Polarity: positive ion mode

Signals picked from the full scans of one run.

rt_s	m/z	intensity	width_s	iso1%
214	414.600	3.7e3	1	-
214	232.927	8.6e3	23	-
214	199.188	5.4e3	166	-
214	434.956	3.8e3	2	-
215	643.406	2.4e4	2	59
215	645.885	9.9e3	2	59
215	429.275	5.6e3	2	-
215	634.894	3.7e3	2	-
215	236.999	6.8e3	9	-
215	90.526	4.4e3	143	-
215	546.284	1.3e4	2	-
215	727.708	8.8e3	2	124
215	722.383	7.5e3	2	94
215	542.292	4.4e3	2	-
216	272.933	1.0e4	22	-
216	546.033	9.8e3	2	91
216	126.991	5.6e3	14	-
216	714.854	4.6e3	2	-
216	665.416	2.2e4	2	63
216	451.275	7.8e3	2	63
216	443.948	7.7e3	2	61
216	449.624	7.5e3	2	67
216	236.168	6.2e3	5	-
216	445.598	4.8e3	2	74
216	706.871	3.9e3	2	-
216	667.897	1.0e4	2	63
216	695.883	8.2e3	2	79
216	61.008	6.6e3	87	-
216	656.907	3.7e3	2	-
217	256.954	3.9e3	31	-
217	149.059	1.6e4	2	-
217	104.008	4.1e3	132	-
217	687.432	2.2e4	2	66
217	464.300	1.1e4	2	78
217	465.949	9.5e3	2	55
217	217.104	6.8e3	3	-
217	295.048	5.5e3	2	-
218	689.906	8.7e3	2	84
218	458.625	8.4e3	3	58
218	646.823	8.2e3	3	-
218	646.325	6.2e3	3	47
218	861.763	4.3e3	2	80
218	646.574	9.8e3	3	52
218	278.027	3.8e3	58	-
218	177.952	6.7e3	30	-
218	312.150	5.0e3	2	-
219	709.442	2.2e4	2	65
219	478.978	1.7e4	2	74
219	473.300	8.3e3	2	84
219	599.811	4.4e3	2	-
219	736.641	4.0e3	2	-
219	784.582	3.6e3	14	-
219	480.628	1.4e4	2	67
219	786.422	1.0e4	3	146
219	711.919	8.7e3	2	66
219	331.207	7.5e3	2	-
219	796.939	3.9e3	2	-
220	493.652	2.1e4	2	74
220	495.300	1.7e4	2	72
220	487.977	1.1e4	3	67
220	733.936	9.5e3	2	67
220	731.453	2.0e4	2	70
220	489.625	5.1e3	2	-
220	953.278	5.2e3	4	-
221	502.650	7.9e3	2	-
221	794.405	6.4e3	3	-
221	733.382	4.6e3	2	-
221	115.961	4.2e3	40	-
221	474.602	4.0e3	2	-
221	342.081	4.0e3	2	-
221	487.588	3.9e3	2	-
221	508.327	2.2e4	2	80
221	509.977	1.8e4	2	63
221	753.471	1.7e4	2	77
221	884.681	5.3e3	2	-
221	737.404	5.0e3	3	-
221	884.882	5.0e3	2	-
221	504.303	4.7e3	2	77
221	737.571	4.5e3	2	-
221	711.398	2.6e4	2	103
221	756.452	5.6e3	2	-
222	523.005	2.4e4	2	79
222	775.481	1.5e4	2	78
222	777.962	7.2e3	2	57
222	842.953	6.3e3	3	-
222	218.974	4.8e3	16	-
222	282.903	3.8e3	2	-
222	524.654	1.9e4	2	11
222	517.328	7.6e3	2	84
222	525.319	6.7e3	2	-
222	895.513	6.1e3	3	-
222	776.493	5.2e3	3	-
222	895.640	4.9e3	3	-
223	236.999	6.2e3	4	-
223	526.315	5.8e3	3	-
223	955.152	6.4e3	2	-
223	721.403	3.9e3	2	85
223	537.677	2.6e4	2	73
223	539.329	1.9e4	2	70
223	797.496	1.2e4	2	79
223	799.974	5.7e3	2	-
224	552.353	2.3e4	2	81
224	554.001	1.6e4	2	86
224	819.502	1.1e4	2	82
224	821.981	5.8e3	2	-
224	273.955	4.8e3	10	-
225	546.678	6.6e3	2	110
225	282.907	4.2e3	4	-
225	589.299	3.7e3	2	-
225	567.026	2.0e4	2	86
225	568.680	1.6e4	2	73
225	583.052	8.9e3	2	37
225	841.518	7.8e3	2	86
225	777.061	6.4e3	2	78
225	561.689	4.9e3	2	-
225	771.740	4.7e3	2	-
225	568.036	4.3e3	2	-
225	326.085	9.5e3	3	-
225	740.031	6.8e3	2	128
225	570.345	4.6e3	3	-
226	837.447	4.0e3	2	-
226	581.706	1.8e4	2	66
226	583.692	1.1e4	2	-
226	584.020	5.4e3	2	-
226	576.026	4.5e3	2	-
226	773.170	4.2e3	2	59
226	768.576	3.7e3	3	-
226	914.093	1.2e4	3	-
226	914.289	9.8e3	3	-
226	913.895	7.3e3	3	-
226	914.498	7.1e3	3	-
226	863.525	5.4e3	2	102
226	780.541	4.7e3	7	-
226	773.417	4.6e3	2	-
226	585.010	4.1e3	2	-
226	255.010	3.7e3	3	-
227	761.909	1.1e4	2	79
227	761.748	1.1e4	3	108
227	913.883	8.4e3	3	-
227	663.359	6.4e3	2	-
227	994.030	4.1e3	2	-
227	675.673	4.0e3	2	126
227	914.692	4.0e3	2	-
227	885.545	4.3e3	2	87
227	921.890	4.2e3	2	-
227	596.376	1.2e4	2	101
227	598.026	8.3e3	2	92
228	385.147	1.7e4	2	16
228	272.936	9.2e3	2	-
228	611.052	9.0e3	2	108
228	785.424	3.8e3	2	54
228	401.112	3.7e3	2	-
228	835.443	7.2e3	2	150
228	612.704	6.2e3	2	91
229	627.379	4.4e3	2	111
229	273.951	4.1e3	3	-
229	272.933	9.2e3	12	-
229	625.728	7.1e3	2	90
229	802.753	6.5e3	2	-
229	204.174	5.8e3	3	-
229	398.762	5.5e3	12	-
229	802.430	4.9e3	1	43
229	803.087	4.7e3	2	-
229	844.250	5.9e3	2	-
229	440.262	4.1e3	4	-
230	759.571	6.4e3	12	-
230	640.402	4.4e3	2	90
230	256.954	3.7e3	2	-
230	236.999	6.3e3	15	-
230	126.995	5.2e3	3	-
230	315.177	4.8e3	3	-
230	255.010	4.1e3	3	-
231	787.595	4.2e3	7	-
231	361.199	7.0e3	2	-
231	389.251	3.8e3	4	-
231	867.084	4.2e3	3	-
231	478.330	3.9e3	15	-
232	239.969	8.6e3	3	-
232	866.865	5.2e3	2	-
232	393.225	4.3e3	3	-
232	353.235	4.6e3	3	-
233	784.581	7.8e3	20	-
233	758.568	1.4e4	24	-
233	126.990	5.3e3	3	-
233	56.966	4.1e3	155	-
233	398.760	5.1e3	3	-
234	399.770	6.1e3	26	-
235	126.992	4.6e3	2	-
235	780.550	7.1e3	15	-
235	596.325	5.3e3	2	-
235	596.121	4.7e3	2	-
236	782.562	1.1e4	21	41
237	785.593	6.1e3	4	-
237	808.583	5.4e3	7	-
237	810.593	4.2e3	14	-
238	787.605	4.3e3	6	-
238	761.585	8.9e3	23	-
238	946.628	5.7e3	3	-
239	841.286	1.7e4	2	-
239	797.262	1.4e4	3	-
239	721.575	6.5e3	3	-
239	841.679	6.2e3	3	-
239	783.574	5.7e3	7	-
239	842.396	4.6e3	1	-
239	806.565	4.5e3	13	-
239	721.293	1.7e4	3	-
239	786.596	9.8e3	22	-
239	658.746	9.0e3	2	-
239	688.736	7.9e3	3	-
239	883.477	4.0e3	3	-
239	760.582	2.0e4	24	-
239	890.654	1.3e4	2	-
239	946.374	1.0e4	3	-
239	631.259	5.9e3	4	-
239	759.561	5.8e3	8	-
240	317.131	3.7e3	10	-
240	783.565	4.4e3	6	-
240	800.325	4.5e3	3	-
241	241.977	2.5e4	1	-
241	316.053	1.8e4	2	-
241	273.955	7.9e3	8	-
241	787.599	4.8e3	6	-
241	785.582	4.2e3	4	-
242	794.222	6.6e3	2	-
243	631.214	5.4e3	3	-
243	255.010	3.7e3	13	-
243	658.253	1.7e4	15	33
244	479.209	1.0e4	2	36
244	836.177	5.4e3	3	-
244	890.888	5.0e3	3	-
245	366.139	1.0e4	17	-
246	781.546	5.2e3	4	-
246	787.591	4.5e3	3	-
246	237.002	5.9e3	11	-
246	784.580	3.7e3	16	-
247	810.602	4.0e3	5	-
248	296.116	9.3e3	2	-
248	299.110	7.4e3	3	-
249	761.588	4.9e3	14	-
250	375.233	5.9e3	3	-
251	368.239	4.2e3	2	-
251	177.953	5.0e3	16	-
252	213.145	8.5e3	2	-
252	236.999	6.3e3	7	-
252	393.225	5.8e3	3	-
252	257.975	4.0e3	8	-
253	357.137	5.3e3	3	-
253	226.178	6.9e3	2	-
254	266.174	7.7e3	2	-
254	261.107	7.7e3	2	-
254	115.962	4.6e3	12	-
257	292.073	4.8e3	4	-
257	786.591	4.2e3	12	56
257	290.074	1.0e4	4	-
257	202.216	9.9e3	2	-
257	929.223	3.8e3	3	-
258	126.996	4.5e3	5	-
258	758.558	4.7e3	3	-
259	353.228	1.0e4	3	23
259	760.589	6.3e3	4	-
259	369.194	5.2e3	3	-
259	236.999	6.5e3	6	-
260	218.974	3.8e3	29	-
261	199.184	2.3e4	3	13
261	262.236	1.3e4	2	-
261	255.942	1.0e4	2	-
261	282.907	3.8e3	6	-
261	255.010	3.7e3	15	-
263	272.933	8.4e3	24	-
263	232.927	8.3e3	16	-
263	226.215	3.6e3	2	-
264	255.013	3.9e3	3	-
265	246.151	1.2e4	4	-
265	229.139	4.0e3	4	-
265	216.098	5.7e3	2	-
265	256.954	4.1e3	5	-
265	282.903	3.7e3	3	-
265	181.084	5.3e3	2	-
266	210.185	4.9e3	3	-
266	177.951	6.0e3	19	-
267	272.933	8.1e3	1	-
267	257.131	4.4e3	2	-
269	255.945	1.1e4	8	-
269	257.975	4.1e3	18	-
269	290.945	4.1e3	28	-
270	126.992	5.4e3	11	-
270	219.896	4.0e3	6	-
270	192.138	3.7e3	3	-
271	188.917	1.4e4	1	-
271	231.907	9.5e3	48	-
271	273.951	5.3e3	2	-
271	229.139	3.9e3	8	-
271	126.989	5.3e3	3	-
271	90.527	4.3e3	4	-
271	353.144	3.9e3	3	-
271	657.232	3.7e3	16	-
272	627.533	3.7e3	13	-
272	255.942	1.1e4	4	-
272	181.122	4.4e3	3	-
272	165.047	7.7e3	118	-
273	237.002	5.9e3	3	-
273	290.946	4.5e3	5	-
274	557.218	1.1e4	3	24
274	239.969	8.1e3	3	-
274	232.930	7.8e3	3	-
274	115.961	5.3e3	13	-
275	261.110	4.7e3	3	-
276	377.224	4.6e3	3	-
277	272.933	8.7e3	10	-
277	316.247	4.3e3	2	-
277	367.137	6.3e3	2	-
277	236.999	6.2e3	2	-
277	219.899	4.3e3	3	-
278	250.177	1.8e4	7	-
280	229.139	4.0e3	6	-
280	301.074	5.6e3	68	-
280	218.974	3.9e3	11	-
282	365.169	6.5e3	3	-
282	282.907	4.1e3	21	-
282	271.188	1.1e4	3	-
283	247.176	5.6e3	3	-
284	292.153	2.2e4	2	15
284	272.933	9.6e3	9	-
285	256.954	4.2e3	7	-
285	156.041	1.1e4	261	18
285	255.010	4.3e3	33	-
285	176.555	4.1e3	7	-
285	237.002	7.6e3	2	-
286	219.899	4.5e3	13	-
286	359.287	5.1e3	2	-
287	206.189	4.1e3	3	-
287	261.107	3.6e3	2	-
287	165.047	7.7e3	43	-
287	104.008	3.8e3	6	-
287	219.896	4.1e3	4	-
287	282.903	4.0e3	8	-
288	256.958	3.7e3	2	-
288	257.975	4.0e3	26	-
288	761.590	3.6e3	10	-
289	552.229	6.9e3	5	-
290	357.276	5.5e3	4	-
290	353.156	1.1e4	3	20
291	310.275	1.1e4	2	21
291	272.936	8.9e3	3	-
291	208.943	7.6e3	170	-
291	218.151	6.3e3	48	-
291	290.946	4.5e3	54	-
292	365.277	8.5e3	3	-
292	240.232	5.5e3	3	-
292	343.295	4.7e3	2	-
292	255.157	4.6e3	3	-
292	96.961	4.0e3	147	-
293	237.002	6.0e3	2	-
293	126.991	5.7e3	21	-
293	350.141	4.1e3	3	-
294	177.953	6.0e3	29	-
294	288.291	5.9e3	3	-
294	350.137	4.2e3	3	-
294	256.263	4.1e3	2	-
294	171.137	3.6e3	3	-
295	82.014	8.1e3	261	-
295	786.595	4.1e3	18	-
295	318.300	4.2e3	2	-
295	491.231	3.8e3	2	-
295	176.554	3.6e3	13	-
296	236.999	6.3e3	3	-
296	225.911	3.9e3	5	-
298	344.219	1.0e4	3	19
299	288.287	9.1e3	2	-
299	232.930	7.7e3	3	-
299	385.304	6.4e3	3	-
299	605.550	3.7e3	14	-
299	245.080	7.8e3	4	-
299	236.999	6.7e3	4	-
299	255.013	4.0e3	3	-
299	149.024	3.6e3	3	-
299	255.942	1.2e4	4	-
299	56.968	3.6e3	2	-
300	255.010	3.8e3	6	-
301	316.054	1.5e4	2	-
301	188.918	1.5e4	2	-
301	318.876	1.4e4	3	-
301	231.907	1.0e4	31	-
301	316.928	7.8e3	1	-
301	273.953	6.2e3	34	-
301	302.930	4.1e3	18	-
301	272.933	1.0e4	36	-
301	229.142	4.3e3	6	-
301	254.249	7.3e3	3	-
301	260.235	4.2e3	2	-
302	272.257	1.1e4	3	-
302	229.139	3.9e3	2	-
303	219.899	4.2e3	9	-
304	169.045	3.7e3	113	-
304	185.114	8.6e3	109	-
305	158.961	1.2e4	125	-
305	443.230	5.7e3	2	34
306	537.204	1.9e4	3	24
306	535.205	1.7e4	3	30
306	318.104	1.2e4	3	16
